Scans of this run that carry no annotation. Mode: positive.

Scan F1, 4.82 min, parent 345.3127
strong (>30%): 119.0935 284.2684 327.2939
medium (5-30%): 102.1010
weak (<5%): 226.2135 263.0604

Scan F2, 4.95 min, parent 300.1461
strong (>30%): 300.1462
weak (<5%): 90.0552 114.0958 133.0441 197.7935 233.9357 247.9991 268.2635 282.2436 291.9348

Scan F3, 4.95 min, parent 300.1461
strong (>30%): 99.1001 256.3051 268.2885 282.0428
medium (5-30%): 89.9689 179.2143 226.2708 238.2514 255.0194 283.1579

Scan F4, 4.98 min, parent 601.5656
strong (>30%): 301.1277 584.3705
medium (5-30%): 371.0742 517.1687 518.9749 541.1706 542.9791 557.2570 582.9079 583.6998

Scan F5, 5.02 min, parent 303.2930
strong (>30%): 241.2371 242.2231
medium (5-30%): 240.2400

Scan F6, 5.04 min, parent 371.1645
strong (>30%): 129.0953 259.1973 311.3644
medium (5-30%): 111.1295 146.9534 227.1984 297.0393 310.2422 339.2178 355.2173

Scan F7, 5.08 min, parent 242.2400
strong (>30%): 242.2395
weak (<5%): 218.0045 224.1661

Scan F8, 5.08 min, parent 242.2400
strong (>30%): 214.1847 224.1721 225.2310
medium (5-30%): 142.1854 156.0415 166.0628 183.9004 206.1756 207.1975 212.0622

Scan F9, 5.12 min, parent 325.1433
strong (>30%): 142.9426 264.2832
medium (5-30%): 237.1379 263.2641 267.0042 279.2846 307.1670 308.2026
weak (<5%): 183.2325 280.2141

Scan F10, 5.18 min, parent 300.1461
strong (>30%): 300.1458
medium (5-30%): 90.0552 282.2445
weak (<5%): 141.9995 162.9003 168.1788 211.2077 233.0954 235.7895

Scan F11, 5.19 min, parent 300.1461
strong (>30%): 90.0478 282.2122
medium (5-30%): 99.0810 256.1108 268.3283 283.1635
weak (<5%): 254.2328

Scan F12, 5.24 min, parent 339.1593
strong (>30%): 142.9393 339.1590
weak (<5%): 324.0497

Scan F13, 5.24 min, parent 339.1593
strong (>30%): 142.9420 265.2773 321.3565
medium (5-30%): 147.1321 227.1057 267.2850 279.3135 281.1819 302.3539 303.3686

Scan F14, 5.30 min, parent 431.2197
strong (>30%): 217.0984 298.2635 319.1148 342.2890 343.0975 369.3683 373.2237 378.1300 390.4061 414.4265

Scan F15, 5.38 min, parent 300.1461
strong (>30%): 300.1461
weak (<5%): 102.9994 162.9979 177.8647 211.9005 240.0483 282.2454 292.9180 294.8329

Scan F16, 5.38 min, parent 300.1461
strong (>30%): 282.2787 283.1892
medium (5-30%): 99.1288 177.1391 216.1402 232.1079
weak (<5%): 88.1126 106.0990 188.2177 290.3148

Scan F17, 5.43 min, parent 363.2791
strong (>30%): 266.2492 302.2261
medium (5-30%): 327.3031 363.2784

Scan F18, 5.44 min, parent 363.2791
strong (>30%): 302.2364 327.3001
medium (5-30%): 266.2646

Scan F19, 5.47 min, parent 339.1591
strong (>30%): 142.9394 339.1593
weak (<5%): 121.1022

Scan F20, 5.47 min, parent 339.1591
strong (>30%): 142.9573 265.2654 302.3761 321.3691
medium (5-30%): 121.0328 163.2005 277.2939 283.2868 285.2645 322.7971

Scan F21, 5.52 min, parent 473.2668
strong (>30%): 240.9888 262.9475 373.3083 397.2868 412.8406 415.1624 441.7121 455.3570
medium (5-30%): 251.1974 456.5285

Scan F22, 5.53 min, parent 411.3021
strong (>30%): 117.1256
medium (5-30%): 164.9390 271.1711 293.3198 329.0919 353.1572 369.1339 375.4544 394.3269
weak (<5%): 183.1480

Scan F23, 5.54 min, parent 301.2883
strong (>30%): 240.2335
medium (5-30%): 301.2869

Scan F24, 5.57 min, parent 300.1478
strong (>30%): 300.1461
weak (<5%): 100.0764 104.9701 173.8448 177.8171 197.8492 225.0716 238.2180 239.2211 268.2648

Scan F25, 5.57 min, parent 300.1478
strong (>30%): 238.2361
medium (5-30%): 72.0992 100.1169 117.1345 239.2421 240.2453
weak (<5%): 184.2108

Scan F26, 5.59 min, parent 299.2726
strong (>30%): 238.1966
medium (5-30%): 72.0401 99.1263 271.3251 281.3127 282.3321
weak (<5%): 100.0949 117.0669 239.1165

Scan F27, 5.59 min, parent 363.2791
strong (>30%): 266.2493 302.2261
medium (5-30%): 327.3018 363.2784

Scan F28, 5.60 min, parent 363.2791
strong (>30%): 302.1640 327.2662
medium (5-30%): 266.2379

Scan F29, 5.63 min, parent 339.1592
strong (>30%): 142.9393 339.1595
weak (<5%): 302.2868

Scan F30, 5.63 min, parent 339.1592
strong (>30%): 142.8982 265.2994
medium (5-30%): 247.2269 267.2910 279.1971 281.0944 302.3772 303.3226
weak (<5%): 121.1538 263.3230

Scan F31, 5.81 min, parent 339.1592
strong (>30%): 142.9510 321.3107
medium (5-30%): 85.1210 97.0517 135.1044 219.1223 239.2194 246.2056 320.6831 322.3669

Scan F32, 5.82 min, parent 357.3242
strong (>30%): 265.2529 283.2538 299.2121 339.2328
medium (5-30%): 103.0378 135.1086 209.1417 247.3110 340.3484 348.8152

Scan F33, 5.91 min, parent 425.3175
strong (>30%): 117.0192
medium (5-30%): 340.2704 343.1529 365.4329 407.4227 408.4059
weak (<5%): 221.1782 308.2256 383.2634

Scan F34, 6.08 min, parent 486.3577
strong (>30%): 399.1846 469.3840
medium (5-30%): 347.1510 348.3526 359.2061 360.1532 468.5208
weak (<5%): 292.2410 415.0281 428.3473

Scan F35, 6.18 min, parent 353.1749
strong (>30%): 142.9285
medium (5-30%): 279.3015 281.3157 317.3166
weak (<5%): 237.1894 251.2164 325.3990

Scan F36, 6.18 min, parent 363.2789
strong (>30%): 302.2263
medium (5-30%): 266.2495 327.3024 363.2795

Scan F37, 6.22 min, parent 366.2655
strong (>30%): 305.2637 328.2987 348.3440
medium (5-30%): 278.2670 304.3806 306.3687 349.2805 352.2754
weak (<5%): 240.2410 282.9616

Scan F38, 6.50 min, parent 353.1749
strong (>30%): 142.9673
medium (5-30%): 292.3444 335.2996 336.3520
weak (<5%): 157.0875 189.1577 195.2061 316.3205

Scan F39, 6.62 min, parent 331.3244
strong (>30%): 269.2685 270.2714
medium (5-30%): 268.2645

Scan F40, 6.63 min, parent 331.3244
strong (>30%): 269.2816 270.2590
medium (5-30%): 268.2753

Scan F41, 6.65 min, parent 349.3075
strong (>30%): 152.0768 153.1415 233.2178 247.1568 313.2396 331.3218
medium (5-30%): 123.0671 266.9674 275.0914 332.4119

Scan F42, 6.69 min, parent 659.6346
strong (>30%): 459.3174 601.2415 641.3806 642.4373
medium (5-30%): 386.1799 427.1781 491.5484 498.8729 556.5306 577.2205

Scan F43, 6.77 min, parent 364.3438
strong (>30%): 303.2430 347.2885
medium (5-30%): 290.3028 302.3068 346.3348
weak (<5%): 247.1372 248.1534 328.3275

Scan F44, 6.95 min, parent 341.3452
strong (>30%): 84.0608 85.0843
medium (5-30%): 114.0865 115.1527

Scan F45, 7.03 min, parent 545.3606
strong (>30%): 473.4545 485.1627 487.3754 527.4158 528.5226
medium (5-30%): 463.0878 468.0404 474.1141 476.7281 486.2661

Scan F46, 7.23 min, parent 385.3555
strong (>30%): 268.3087 327.3216 367.4301
medium (5-30%): 240.2928 273.1207 291.9407 303.0617 311.1890 349.3722 368.3420

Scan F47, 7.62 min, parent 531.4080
strong (>30%): 184.0628 185.0685 512.4614 513.4505
medium (5-30%): 186.0750

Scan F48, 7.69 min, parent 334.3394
strong (>30%): 240.2753 241.2798
medium (5-30%): 91.0499 92.0523
weak (<5%): 242.2788

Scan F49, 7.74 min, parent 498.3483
strong (>30%): 479.4065 480.4057
medium (5-30%): 104.0736 184.0620 185.0554 186.0462 478.4380

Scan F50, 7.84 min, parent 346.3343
strong (>30%): 135.0575 254.2853 272.2837 328.3227
medium (5-30%): 121.0620 156.1820 157.1037 172.1137 286.2362 298.3186

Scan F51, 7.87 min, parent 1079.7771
strong (>30%): 104.1075 492.3103 551.3842
weak (<5%): 146.9825

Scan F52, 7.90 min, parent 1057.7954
strong (>30%): 104.1076 184.0744 529.4025
medium (5-30%): 511.3917
weak (<5%): 530.4056

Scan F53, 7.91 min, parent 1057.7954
strong (>30%): 529.6844
medium (5-30%): 511.4265 528.6010 543.4261 632.4993

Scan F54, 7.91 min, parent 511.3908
strong (>30%): 452.6559
medium (5-30%): 451.6712

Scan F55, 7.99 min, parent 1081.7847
strong (>30%): 104.1075 492.3104 493.3138 494.3170 552.3849
medium (5-30%): 105.1107 146.9822 551.3837 553.3888
weak (<5%): 838.8917

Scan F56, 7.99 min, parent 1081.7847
strong (>30%): 551.4207 552.4575 553.4401
medium (5-30%): 492.4044 493.3563 494.3969 543.5346 550.6798 633.5881
weak (<5%): 634.6934

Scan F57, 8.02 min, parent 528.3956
strong (>30%): 184.0373 510.4289
medium (5-30%): 511.3835
weak (<5%): 509.4274

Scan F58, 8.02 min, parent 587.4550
strong (>30%): 505.3213 526.5826 527.4070 528.5607 529.4033 555.9246 569.5350 570.5375
medium (5-30%): 464.1721 496.4861

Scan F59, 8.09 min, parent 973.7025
strong (>30%): 487.2756
medium (5-30%): 346.3658 469.3098 912.5562

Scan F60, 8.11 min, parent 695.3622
strong (>30%): 184.0535
medium (5-30%): 185.1405 409.4357 421.3676 506.4341 528.2493 551.6655 613.2403 676.6426 677.5714

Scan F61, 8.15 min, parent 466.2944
strong (>30%): 346.3353 448.2749
medium (5-30%): 194.9646 368.3271 386.3419 447.3279 449.3199
weak (<5%): 120.9065

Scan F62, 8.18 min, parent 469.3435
strong (>30%): 155.0114 315.3405 408.3853 469.3425
medium (5-30%): 156.0178 239.0490 272.2982 346.3364 348.3438 413.0593

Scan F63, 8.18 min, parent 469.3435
strong (>30%): 426.3499
medium (5-30%): 272.2960 315.3543 408.4792 451.3463
weak (<5%): 155.0062 450.3824

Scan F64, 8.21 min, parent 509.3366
strong (>30%): 448.2990 466.3126
medium (5-30%): 447.3352 491.2671
weak (<5%): 448.9608 465.4002

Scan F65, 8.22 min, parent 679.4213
strong (>30%): 679.4258
medium (5-30%): 401.1884 661.3932 662.5120
weak (<5%): 291.2235 301.2263 323.1874 335.1575 402.2169 535.3103

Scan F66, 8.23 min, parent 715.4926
strong (>30%): 612.1855 615.5137 654.8410 680.4741 697.5728 698.6719
medium (5-30%): 447.4929 531.6757 630.4969 671.7771

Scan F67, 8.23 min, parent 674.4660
strong (>30%): 544.5693 545.3270 600.5903 601.4160 639.6019 656.8973 657.6675
medium (5-30%): 527.4813 583.4442 589.1930

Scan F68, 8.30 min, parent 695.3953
strong (>30%): 403.1332 435.3419 438.4678 579.4288 580.5484 613.2975 635.3400 638.3093 639.3879 677.4879

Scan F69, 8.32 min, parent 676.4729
strong (>30%): 184.0682 547.3690 658.8334
medium (5-30%): 491.1988 504.4708 545.7547 546.5034 603.5334 617.5740 659.5316

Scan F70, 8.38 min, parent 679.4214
strong (>30%): 662.4982 679.4124
medium (5-30%): 661.5458
weak (<5%): 221.0601 301.1416 401.2740 402.2462 597.1637 636.4154 660.7740

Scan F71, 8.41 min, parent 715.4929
strong (>30%): 451.2417 459.2828 489.1505 521.5075 631.0178 633.1060 649.7734 654.6921 655.6960 697.6089

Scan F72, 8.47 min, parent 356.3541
strong (>30%): 321.3791 339.3852
medium (5-30%): 88.0674 168.9854 209.0485 229.2720 267.7367 271.7350 274.0347 282.2264

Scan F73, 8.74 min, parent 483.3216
strong (>30%): 171.1720 227.0701 268.2911 465.2628 466.4535
medium (5-30%): 125.1466 398.4739 422.4201 423.4502 483.3201

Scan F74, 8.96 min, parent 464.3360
strong (>30%): 377.1671 446.3265
medium (5-30%): 171.1876 310.3009 447.2508

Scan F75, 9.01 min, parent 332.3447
strong (>30%): 314.2958
medium (5-30%): 171.0490 244.1935 247.0996 256.0956 269.2224 272.1912 284.3253 297.3165 315.1670

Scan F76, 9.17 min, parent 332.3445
strong (>30%): 240.2601 313.3451
medium (5-30%): 88.0479 106.1224 163.1264 164.1497 177.0663 258.3185 272.1779 314.3152

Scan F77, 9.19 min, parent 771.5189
strong (>30%): 529.1962 530.3346
medium (5-30%): 585.3099 609.3745 642.5327 689.4688 698.3271 711.1121 711.7612 754.6802

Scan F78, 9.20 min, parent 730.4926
strong (>30%): 601.3121 713.5584
medium (5-30%): 489.2029 503.3529 527.3421 544.5136 545.2751 583.3137 600.6810 712.9213

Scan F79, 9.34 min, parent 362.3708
strong (>30%): 268.3132 269.3107
medium (5-30%): 91.0624 92.0377 270.3276

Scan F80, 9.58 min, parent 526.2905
strong (>30%): 465.2373 526.2910
medium (5-30%): 167.9805 483.2505
weak (<5%): 185.9906

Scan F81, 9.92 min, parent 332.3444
strong (>30%): 313.3438 314.3869
medium (5-30%): 122.0630 227.1249 240.2810 253.0278 290.3604
weak (<5%): 91.0547 260.2577 289.2472

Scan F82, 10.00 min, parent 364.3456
strong (>30%): 346.4258
medium (5-30%): 345.3923
weak (<5%): 103.0616

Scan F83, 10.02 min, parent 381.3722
strong (>30%): 139.9798 151.8671 182.2174 237.9780 275.0884

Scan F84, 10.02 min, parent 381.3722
strong (>30%): 363.3850 364.3320
medium (5-30%): 323.1117 345.4145
weak (<5%): 128.9739 307.2374

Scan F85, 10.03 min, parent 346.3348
strong (>30%): 254.3053 271.3144 272.3196
medium (5-30%): 121.1594 135.1482 149.1254 253.3120 290.3116 328.3681
weak (<5%): 96.1235

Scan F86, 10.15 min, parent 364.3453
strong (>30%): 272.3043 290.2712 346.3915
medium (5-30%): 254.3066 271.3369 345.3493
weak (<5%): 253.2532 347.2906

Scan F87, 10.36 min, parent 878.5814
strong (>30%): 693.2445 731.3677 748.5245 749.4000
medium (5-30%): 527.2740 636.6943 637.3463 675.3602 787.5280 843.5660

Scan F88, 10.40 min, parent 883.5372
strong (>30%): 605.4613 661.4933
medium (5-30%): 387.2961 575.5300 606.4476 631.5609 662.4541 732.9170 741.0090 799.2722

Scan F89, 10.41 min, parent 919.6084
strong (>30%): 530.9458 726.3783 801.6765 837.3840 857.6128 861.6354 876.0206 901.4811
medium (5-30%): 462.2617 563.2385

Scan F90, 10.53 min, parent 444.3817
strong (>30%): 312.3697 313.3405 382.3170 386.2586 425.7731 426.4951 427.3477
medium (5-30%): 211.1393 323.0713 409.4263

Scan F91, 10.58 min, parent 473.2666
strong (>30%): 283.2784 417.2990 455.4003
medium (5-30%): 325.0686 388.0416 391.1305 400.2705 405.4579 415.3098 456.4244

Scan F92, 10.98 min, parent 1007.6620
strong (>30%): 443.3481 556.3907 635.4415 701.2560 817.6588 925.6182 947.5097 949.7564 951.5661 989.8270

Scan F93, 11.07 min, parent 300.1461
strong (>30%): 300.1461
weak (<5%): 268.2653 282.2460

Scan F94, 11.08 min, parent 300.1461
strong (>30%): 268.2953 282.2808 283.2545
medium (5-30%): 129.0727 215.0645 227.2535 240.2658 265.2447 269.3044 281.2650

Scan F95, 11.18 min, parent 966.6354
strong (>30%): 822.9999 850.5881 884.7860 893.5677 906.3554 922.2312 931.7393 935.7540 947.8909 949.8336

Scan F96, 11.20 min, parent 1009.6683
strong (>30%): 894.1027 927.2821 949.5991 951.5654
medium (5-30%): 584.5515 653.1726 921.7929 933.8649 965.8067 967.6179

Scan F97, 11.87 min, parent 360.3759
strong (>30%): 122.0839 268.3103 342.2983
medium (5-30%): 88.0762 105.1189 239.1816 300.2112 315.3491

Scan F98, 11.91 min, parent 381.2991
strong (>30%): 380.3513 381.3003
medium (5-30%): 381.3520
weak (<5%): 380.3884 380.4230 380.4372 381.1872 381.3911

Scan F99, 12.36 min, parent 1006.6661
strong (>30%): 599.4343 709.2897 764.3822 765.4329 821.2737
medium (5-30%): 653.3634 691.3995 731.5573 747.5587 820.0692

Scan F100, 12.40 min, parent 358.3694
strong (>30%): 358.3740
medium (5-30%): 106.1203 232.2509 314.3901
weak (<5%): 246.2305 248.2716 268.2305

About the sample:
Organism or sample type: Homo sapiens
Acquired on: LTQ Orbitrap Velos
Sample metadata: treatment: viral protein NSP6 plasmid; material: cells; strain: HEK293T; time: 48 h
Project: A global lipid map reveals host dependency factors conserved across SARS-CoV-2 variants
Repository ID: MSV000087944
